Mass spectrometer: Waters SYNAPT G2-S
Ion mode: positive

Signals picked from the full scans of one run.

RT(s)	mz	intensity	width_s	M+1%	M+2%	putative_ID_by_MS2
388	481.203	2.4e3	42	-	-
388	205.158	2.4e3	49	-	-
388	247.168	1.9e3	34	-	-
392	303.235	1.5e5	12	-	-
392	356.242	6.8e4	15	-	-
392	354.099	4.1e4	16	-	-
392	274.143	1.6e4	20	-	-
392	412.283	1.5e4	17	-	-
392	344.242	1.2e4	20	-	-
392	317.210	4.8e3	42	-	-
392	337.251	4.7e3	17	-	-
392	413.177	4.1e3	25	-	-
392	265.140	3.7e3	12	-	-
392	435.198	3.5e3	20	-	-
392	431.297	2.9e3	20	-	-
392	453.208	2.7e3	69	-	-
392	255.210	2.3e3	32	-	-
392	201.163	2.2e3	20	-	-
396	153.127	7.4e3	20	-	-
396	135.117	4.7e3	29	-	-
396	535.250	1.8e3	53	-	-
400	355.262	1.6e4	25	25	-
400	607.307	1.4e4	17	-	-
400	373.272	1.0e4	17	26	-
400	529.259	4.1e3	37	-	-
400	451.191	3.5e3	20	-	-
404	314.232	5.5e5	17	-	-
404	213.146	1.9e4	12	-	-
404	255.159	1.7e4	13	-	-
404	459.218	1.3e4	13	-	-
404	466.195	9.4e3	12	-	-
404	299.197	4.0e3	20	-	-
404	295.151	2.9e3	22	-	-
404	483.217	2.5e3	24	-	-
409	338.231	2.3e4	17	-	-
409	357.278	2.2e4	13	-	-
409	591.312	1.2e4	20	-	-
409	412.283	9.2e3	17	-	-
409	219.174	6.3e3	17	-	-
409	391.135	5.4e3	20	-	-
409	147.117	2.4e3	57	-	-
409	161.133	2.0e3	74	-	-
412	358.258	2.5e5	13	-	-
412	485.234	1.6e4	17	-	-
412	369.150	6.9e3	12	-	-
412	439.192	5.7e3	29	-	-
412	521.269	4.1e3	20	-	-
412	257.226	2.5e3	20	-	-
412	409.221	2.5e3	20	-	-
412	321.166	2.1e3	37	-	-
412	323.183	2.1e3	20	-	-
412	207.174	2.0e3	37	-	-
417	209.117	6.6e4	12	-	-
417	467.150	6.0e4	12	-	-
417	261.109	2.6e4	15	13	-
417	441.207	1.6e4	24	-	-
417	265.177	2.9e3	29	-	-
421	489.244	9.1e4	20	-	-
421	255.210	8.5e4	12	-	-	C19H27+
421	437.212	1.2e4	17	20	-
421	251.127	8.0e3	15	-	-
421	215.179	5.3e3	17	-	-
421	199.147	4.5e3	20	-	-
421	413.177	4.0e3	15	21	-
421	145.101	4.0e3	17	-	-
421	393.150	3.7e3	17	-	-
421	159.116	3.3e3	17	-	-
421	173.132	3.3e3	17	-	-
421	189.163	2.9e3	33	-	-
421	203.179	2.7e3	17	-	-
421	213.163	1.8e3	20	-	-
424	511.248	4.2e3	15	-	-
424	344.188	3.0e3	20	-	-
429	414.299	7.4e4	28	-	-
429	384.273	1.3e4	12	-	-
429	339.266	3.3e3	32	-	-
429	483.250	2.7e3	25	-	-
432	513.265	1.5e4	16	27	-
432	443.223	5.6e3	16	-	-
437	342.263	6.4e3	16	-	-
441	271.187	7.4e3	12	17	-
441	357.278	6.1e3	25	-	-
445	288.289	6.4e4	12	-	-
445	416.314	2.2e4	20	-	-
452	493.275	2.9e3	16	-	-
452	449.249	2.8e3	28	31	-
457	209.117	2.2e5	24	-	-
465	350.253	2.5e3	28	-	-
473	239.161	3.9e3	20	-	-
473	268.263	2.5e3	28	-	-
477	258.278	1.5e4	16	-	-
477	316.320	6.3e3	16	-	-
477	115.964	3.1e3	132	-	-
480	337.234	3.7e3	23	-	-
485	337.104	3.1e3	13	-	-
485	307.187	2.7e3	20	12	-
488	359.239	3.5e4	12	-	-
493	241.177	1.1e4	24	-	-
496	333.334	3.8e3	20	-	-
505	139.988	7.3e3	136	10	-
505	100.957	3.8e3	132	9	-
508	235.169	1.0e4	31	-	-
508	289.153	5.7e3	15	-	-
513	124.965	2.6e3	112	-	-
516	365.134	3.2e4	16	20	-
521	335.124	1.6e5	13	-	-
521	351.098	5.0e4	13	-	-
521	313.233	1.1e4	20	-	-
521	269.207	5.4e3	28	-	-
521	623.378	4.9e3	13	-	-
521	149.023	4.2e3	17	-	-
521	654.376	2.8e3	17	-	-
524	522.302	1.1e4	25	-	-
524	556.643	7.8e3	17	-	-
524	779.441	4.9e3	20	-	-
524	746.966	3.6e3	12	-	-
524	757.431	3.4e3	15	-	-
524	141.983	3.0e3	136	-	-
524	548.349	2.7e3	20	-	-
529	661.391	2.2e4	15	-	-
529	617.366	1.5e4	15	20	-
529	647.365	1.1e4	23	-	-
529	705.416	6.8e3	15	-	-
529	640.380	6.7e3	23	-	-
529	727.430	3.8e3	12	29	-
529	713.403	2.6e3	12	-	-
529	478.278	1.9e3	12	-	-
533	559.314	7.7e3	28	26	-
533	537.301	7.1e3	25	-	-
533	595.352	5.5e3	20	-	-
533	581.328	4.8e3	28	-	-
533	603.841	2.0e3	20	-	-
533	556.836	1.9e3	20	-	-
536	810.552	4.9e3	12	-	-
536	460.798	4.1e3	12	-	-
536	482.811	2.6e3	12	-	-
536	772.486	2.5e3	20	-	-
541	283.223	1.5e4	17	-	-
541	327.250	1.1e4	17	-	-
541	727.457	7.5e3	17	-	-
541	551.352	5.3e3	13	-	-
541	722.502	2.6e3	17	-	-
541	743.429	2.4e3	12	-	-
541	291.229	2.0e3	17	-	-
544	313.213	2.4e3	21	-	-
544	550.429	1.9e3	28	-	-
549	350.265	8.2e3	17	-	-
549	363.250	2.2e3	20	-	-
549	311.217	2.2e3	20	-	-
553	297.239	1.9e4	15	19	-
558	677.477	1.9e3	20	-	-
561	341.265	1.9e4	20	16	-
561	385.291	9.1e3	17	-	-
561	429.317	4.7e3	17	-	-
561	343.130	2.9e3	33	23	-
561	589.425	1.8e3	17	-	-
569	311.255	9.1e4	13	16	-
569	327.228	4.8e3	16	-	-
569	327.100	2.3e3	20	-	-
569	735.520	2.0e3	15	-	-
573	355.281	2.7e4	16	21	-
573	256.263	1.1e4	28	-	-
573	371.255	2.3e3	16	-	-
573	171.149	2.1e3	260	-	-
578	270.278	1.4e4	16	-	-
578	399.307	7.5e3	20	23	-
578	170.096	7.0e3	243	18	-
578	282.278	4.8e3	16	-	-
578	443.333	4.0e3	28	-	-
578	337.234	2.4e3	16	-	-
578	256.262	1.8e3	32	-	-
581	144.102	3.4e3	104	10	-
586	325.270	2.0e4	15	-	-
586	369.296	5.1e3	16	-	-
586	184.889	4.1e3	73	-	-
586	200.862	2.5e3	76	-	-
593	550.626	1.8e4	12	-	-
601	173.078	6.4e3	248	-	-
606	317.120	1.8e3	219	18	-
609	284.294	1.9e3	25	-	-
614	427.337	2.1e3	20	-	-
634	413.265	7.9e3	16	24	-
634	429.239	5.2e3	16	-	-
637	393.296	1.4e4	20	-	-
637	229.140	4.1e3	248	-	-
637	215.125	3.1e3	263	-	-
653	273.166	2.7e3	247	-	-
661	441.295	2.8e3	23	24	-
665	457.270	2.3e3	20	27	-
693	357.146	3.5e3	41	19	-
697	684.199	3.7e3	20	-	-
697	685.200	2.7e3	15	-	-
697	686.198	2.1e3	20	26	-
704	610.181	1.2e4	15	61	47
704	217.104	5.7e3	251	-	-
704	631.112	2.2e3	20	-	-
737	701.406	3.5e3	13	38	-
737	663.450	2.2e3	20	-	-
788	536.163	3.3e3	20	-	-
788	102.128	3.2e3	20	-	-
